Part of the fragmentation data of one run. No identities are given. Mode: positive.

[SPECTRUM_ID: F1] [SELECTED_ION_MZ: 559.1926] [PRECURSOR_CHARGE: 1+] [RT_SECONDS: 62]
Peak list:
- 146.0603 (21)
- 159.0918 (4)
- 188.0710 (100)
- 189.0744 (14)
- 205.0975 (28)

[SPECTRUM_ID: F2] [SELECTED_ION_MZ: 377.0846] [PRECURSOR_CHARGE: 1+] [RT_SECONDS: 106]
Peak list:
- 52.0271 (4)
- 70.0655 (15)
- 72.0812 (7)
- 75.9003 (5)
- 79.9279 (5)
- 84.0810 (7)
- 86.0967 (12)
- 110.9949 (5)
- 116.0707 (11)
- 123.0444 (7)
- 133.1018 (5)
- 152.0392 (6)
- 156.1072 (5)
- 185.0207 (7)
- 187.0723 (6)
- 187.0871 (11)
- 193.8619 (6)
- 197.0431 (14)
- 214.0805 (5)
- 215.0529 (10)
- 235.1444 (9)
- 237.0766 (9)
- 279.3504 (5)
- 301.3060 (6)
- 377.0845 (100)

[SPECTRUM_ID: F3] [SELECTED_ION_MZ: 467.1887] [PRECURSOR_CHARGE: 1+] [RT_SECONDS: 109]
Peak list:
- 65.0634 (6)
- 70.0656 (9)
- 72.0094 (5)
- 84.0809 (6)
- 102.0550 (6)
- 120.0809 (7)
- 136.1772 (6)
- 183.8225 (6)
- 287.1258 (7)
- 301.0441 (7)
- 333.3958 (6)
- 390.2500 (10)
- 437.8128 (6)
- 441.2906 (8)
- 441.6915 (7)
- 467.1891 (100)

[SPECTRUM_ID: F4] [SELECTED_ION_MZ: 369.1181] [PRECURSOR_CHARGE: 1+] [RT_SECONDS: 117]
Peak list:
- 57.0704 (3)
- 70.0654 (3)
- 116.0709 (4)
- 145.0287 (25)
- 159.1018 (6)
- 177.0550 (100)
- 178.0583 (14)
- 195.0657 (4)

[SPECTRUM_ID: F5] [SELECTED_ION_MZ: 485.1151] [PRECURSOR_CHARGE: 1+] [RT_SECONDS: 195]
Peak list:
- 163.0391 (7)
- 189.1238 (100)
- 190.1274 (7)
- 217.0417 (43)
- 218.0450 (6)
- 219.0386 (7)
- 296.9985 (25)
- 298.0020 (4)
- 298.9954 (7)

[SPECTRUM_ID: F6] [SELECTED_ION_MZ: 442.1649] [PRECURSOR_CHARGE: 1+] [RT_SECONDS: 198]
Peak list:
- 124.0760 (4)
- 171.0500 (4)
- 180.0810 (6)
- 190.0654 (3)
- 192.0812 (14)
- 193.0848 (5)
- 206.0844 (5)
- 207.0921 (100)
- 208.0955 (33)
- 209.0990 (4)
- 235.0979 (13)
- 236.1016 (4)
- 385.1773 (4)

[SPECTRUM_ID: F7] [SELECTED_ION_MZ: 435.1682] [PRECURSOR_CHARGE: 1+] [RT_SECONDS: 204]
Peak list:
- 247.0521 (100)
- 248.0554 (16)
- 249.0490 (18)

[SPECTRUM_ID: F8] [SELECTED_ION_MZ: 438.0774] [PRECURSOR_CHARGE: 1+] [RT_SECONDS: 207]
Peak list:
- 163.0390 (7)
- 170.9667 (8)
- 192.0811 (5)
- 207.0920 (34)
- 208.0956 (3)
- 211.9934 (9)
- 235.0978 (4)
- 249.0490 (8)
- 257.9986 (11)
- 261.0136 (5)
- 262.9928 (100)
- 263.9961 (15)
- 264.9896 (21)
- 349.0297 (54)
- 350.0327 (10)
- 351.0265 (11)
- 352.0406 (7)
- 438.0772 (10)

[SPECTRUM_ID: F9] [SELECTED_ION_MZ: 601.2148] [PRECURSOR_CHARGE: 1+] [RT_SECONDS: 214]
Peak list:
- 57.0578 (7)
- 162.1126 (5)
- 169.0528 (7)
- 172.1124 (4)
- 178.0781 (6)
- 180.0809 (9)
- 180.1024 (4)
- 187.1360 (5)
- 190.0652 (7)
- 192.0813 (23)
- 193.0845 (4)
- 206.0844 (5)
- 207.0921 (100)
- 208.0955 (19)
- 235.0978 (24)
- 236.1011 (4)
- 249.1390 (4)
- 258.1028 (5)
- 261.1020 (4)
- 339.1611 (9)
- 355.2636 (14)
- 357.1815 (9)
- 375.1374 (15)
- 379.2169 (4)
- 403.1430 (11)
- 421.1535 (10)
- 425.2226 (17)
- 426.2263 (5)

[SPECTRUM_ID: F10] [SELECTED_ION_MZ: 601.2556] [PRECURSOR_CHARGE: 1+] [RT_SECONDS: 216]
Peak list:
- 57.0578 (3)
- 70.0655 (3)
- 148.0043 (3)
- 172.1121 (4)
- 180.1024 (5)
- 204.1018 (4)
- 207.0921 (18)
- 208.0954 (3)
- 247.0517 (3)
- 249.1391 (3)
- 255.1491 (13)
- 299.1397 (4)
- 355.2640 (5)
- 357.1812 (100)
- 358.1856 (10)
- 425.2216 (14)
- 426.2276 (4)
- 478.2336 (4)
- 601.2537 (6)

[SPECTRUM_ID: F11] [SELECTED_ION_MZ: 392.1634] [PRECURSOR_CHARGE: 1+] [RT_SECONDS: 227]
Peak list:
- 149.0236 (17)
- 166.0782 (6)
- 201.0472 (4)
- 202.0506 (5)
- 203.0442 (100)
- 204.0474 (31)

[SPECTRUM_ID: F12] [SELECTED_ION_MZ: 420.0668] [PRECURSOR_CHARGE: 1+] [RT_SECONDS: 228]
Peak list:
- 168.9875 (4)
- 288.0246 (19)
- 289.0279 (4)
- 290.0210 (3)
- 334.0301 (100)
- 335.0334 (19)
- 336.0269 (19)
- 420.0669 (23)

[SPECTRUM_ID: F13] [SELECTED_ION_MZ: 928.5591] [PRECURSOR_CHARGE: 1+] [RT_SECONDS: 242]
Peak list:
- 148.0043 (100)
- 361.2504 (4)
- 486.2653 (27)
- 487.2687 (8)
- 504.2760 (15)
- 505.2784 (5)
- 522.2877 (21)
- 523.2909 (6)

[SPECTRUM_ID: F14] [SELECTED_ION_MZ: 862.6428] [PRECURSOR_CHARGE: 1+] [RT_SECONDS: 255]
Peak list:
- 127.1120 (4)
- 355.2639 (15)
- 373.2744 (7)
- 381.3160 (8)
- 382.3208 (4)
- 399.3261 (7)
- 400.3303 (5)
- 454.3531 (100)
- 455.3563 (30)
- 630.7345 (3)

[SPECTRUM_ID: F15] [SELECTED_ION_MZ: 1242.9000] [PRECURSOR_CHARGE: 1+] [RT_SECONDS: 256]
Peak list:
- 213.1636 (3)
- 245.1538 (4)
- 319.2428 (3)
- 337.2531 (7)
- 355.2635 (100)
- 356.2669 (20)
- 373.2741 (50)
- 374.2776 (10)
- 426.3216 (20)
- 427.3255 (4)

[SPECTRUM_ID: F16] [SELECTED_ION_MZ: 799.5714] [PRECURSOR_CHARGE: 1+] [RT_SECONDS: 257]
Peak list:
- 145.1015 (4)
- 147.1171 (3)
- 159.1170 (5)
- 199.1488 (4)
- 209.1329 (3)
- 213.1642 (6)
- 227.1433 (3)
- 227.1796 (3)
- 245.1540 (5)
- 319.2423 (4)
- 337.2528 (6)
- 355.2635 (100)
- 356.2668 (24)
- 373.2741 (40)
- 374.2774 (10)

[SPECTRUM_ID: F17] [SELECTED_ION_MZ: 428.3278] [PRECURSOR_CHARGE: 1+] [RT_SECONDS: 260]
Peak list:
- 159.1170 (4)
- 160.1203 (3)
- 213.1641 (3)
- 214.1675 (6)
- 246.1571 (5)
- 320.2455 (6)
- 338.2562 (7)
- 355.2634 (7)
- 356.2668 (100)
- 357.2698 (27)
- 374.2773 (30)
- 375.2803 (9)

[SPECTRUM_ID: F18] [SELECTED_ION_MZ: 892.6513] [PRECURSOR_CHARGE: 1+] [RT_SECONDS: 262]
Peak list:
- 81.0702 (4)
- 95.0857 (3)
- 145.1017 (5)
- 147.1173 (3)
- 157.0864 (4)
- 159.1173 (5)
- 199.1488 (3)
- 201.1643 (3)
- 213.1642 (8)
- 227.1795 (8)
- 241.1956 (6)
- 253.1956 (5)
- 285.1859 (4)
- 355.2640 (12)
- 373.2747 (6)
- 395.2950 (7)
- 413.3054 (100)
- 414.3087 (25)
- 431.3159 (62)
- 432.3192 (14)
- 484.3633 (21)
- 485.3675 (7)

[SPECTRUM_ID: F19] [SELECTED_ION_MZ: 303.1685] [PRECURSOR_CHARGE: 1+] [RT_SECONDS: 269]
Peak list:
- 124.0760 (22)
- 138.0918 (4)
- 180.1023 (100)
- 181.1056 (13)

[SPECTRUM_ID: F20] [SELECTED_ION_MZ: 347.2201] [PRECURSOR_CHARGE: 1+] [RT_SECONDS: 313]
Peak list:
- 61.9383 (6)
- 64.0856 (7)
- 80.9479 (12)
- 82.9452 (8)
- 90.9768 (13)
- 95.0856 (7)
- 96.0815 (7)
- 97.0652 (7)
- 116.9349 (7)
- 123.0807 (6)
- 161.9525 (6)
- 199.1648 (8)
- 209.1673 (8)
- 264.8763 (8)
- 342.3275 (7)
- 347.2198 (100)

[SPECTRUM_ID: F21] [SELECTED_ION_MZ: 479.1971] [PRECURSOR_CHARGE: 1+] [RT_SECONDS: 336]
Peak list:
- 69.0703 (5)
- 80.9480 (6)
- 95.0986 (4)
- 106.0803 (3)
- 165.0912 (24)
- 166.0946 (7)
- 189.0923 (3)
- 230.2893 (3)
- 308.2950 (80)
- 309.2982 (5)
- 343.2013 (4)
- 343.2221 (100)
- 344.2249 (21)
- 380.7825 (3)

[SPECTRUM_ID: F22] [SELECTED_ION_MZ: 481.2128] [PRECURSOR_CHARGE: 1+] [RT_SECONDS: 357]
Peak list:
- 80.9480 (4)
- 89.0601 (4)
- 90.9767 (11)
- 91.0542 (3)
- 111.8635 (4)
- 137.1769 (4)
- 165.0914 (18)
- 166.0946 (5)
- 180.1954 (4)
- 228.7838 (4)
- 304.3222 (4)
- 307.2486 (4)
- 345.2376 (100)
- 346.2415 (19)
- 355.7300 (4)

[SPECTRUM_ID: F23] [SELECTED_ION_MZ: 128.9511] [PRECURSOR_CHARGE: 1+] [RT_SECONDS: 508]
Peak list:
- 77.9990 (9)
- 86.0065 (6)
- 87.0042 (100)
- 96.0094 (11)
- 111.9686 (4)
- 113.9639 (61)

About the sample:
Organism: Homo sapiens
Instrument: Q Exactive
Preparation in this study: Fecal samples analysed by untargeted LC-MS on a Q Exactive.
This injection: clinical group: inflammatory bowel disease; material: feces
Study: IBD Stool Samples Metabolomics
Keywords: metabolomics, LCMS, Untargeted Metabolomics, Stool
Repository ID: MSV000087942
